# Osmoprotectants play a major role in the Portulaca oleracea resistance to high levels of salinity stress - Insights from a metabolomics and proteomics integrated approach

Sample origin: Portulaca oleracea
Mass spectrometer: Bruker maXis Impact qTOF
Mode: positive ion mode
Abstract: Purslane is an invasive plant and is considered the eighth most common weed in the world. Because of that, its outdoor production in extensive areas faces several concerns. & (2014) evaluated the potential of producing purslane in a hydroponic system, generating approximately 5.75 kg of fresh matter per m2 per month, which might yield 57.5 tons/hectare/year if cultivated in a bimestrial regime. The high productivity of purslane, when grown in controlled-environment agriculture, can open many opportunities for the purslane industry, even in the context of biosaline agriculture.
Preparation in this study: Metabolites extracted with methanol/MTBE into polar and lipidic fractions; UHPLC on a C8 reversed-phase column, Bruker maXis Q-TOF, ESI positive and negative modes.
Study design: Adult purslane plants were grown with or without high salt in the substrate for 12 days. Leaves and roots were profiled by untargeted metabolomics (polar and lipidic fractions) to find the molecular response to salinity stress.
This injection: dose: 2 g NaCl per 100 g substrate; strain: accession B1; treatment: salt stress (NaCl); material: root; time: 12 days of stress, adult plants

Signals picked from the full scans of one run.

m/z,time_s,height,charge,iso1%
874.8,874,1.4e3,-,-
430.9,874,8.3e2,-,-
700.6,875,9.8e2,-,-
792.7,876,9.6e2,-,-
339.3,877,9.0e2,-,-
301.1,877,1.4e3,-,-
664.5,877,1.0e3,-,-
397.4,878,2.2e3,-,-
899.7,878,2.2e3,1,78
777.9,878,1.1e3,-,-
751.5,878,1.0e3,-,-
482.4,878,9.5e2,-,-
354.3,878,8.5e2,-,-
897.1,878,8.4e2,-,-
430.9,878,8.3e2,-,-
491.8,878,9.3e2,-,-
324.2,880,1.3e3,-,-
700.6,880,1.0e3,-,-
816.9,880,8.4e2,-,-
397.4,880,2.3e3,-,-
307.2,881,1.8e3,-,-
301.1,881,1.2e3,-,-
817.3,881,8.5e2,-,-
362.9,881,1.3e3,-,-
359.3,882,9.5e2,-,-
369.4,882,9.0e2,-,-
536.4,883,1.2e3,1,44
810.1,883,9.4e2,-,-
955.2,883,9.4e2,-,-
925.7,883,9.4e2,-,-
458.3,883,8.3e2,-,-
535.5,884,1.1e3,-,-
489.8,884,9.4e2,-,-
759.2,884,1.1e3,-,-
362.9,884,1.1e3,-,-
839.1,884,9.5e2,-,-
513.8,884,8.4e2,-,-
877.7,885,9.9e2,-,-
448.4,885,1.7e3,-,-
856.7,885,1.1e3,-,-
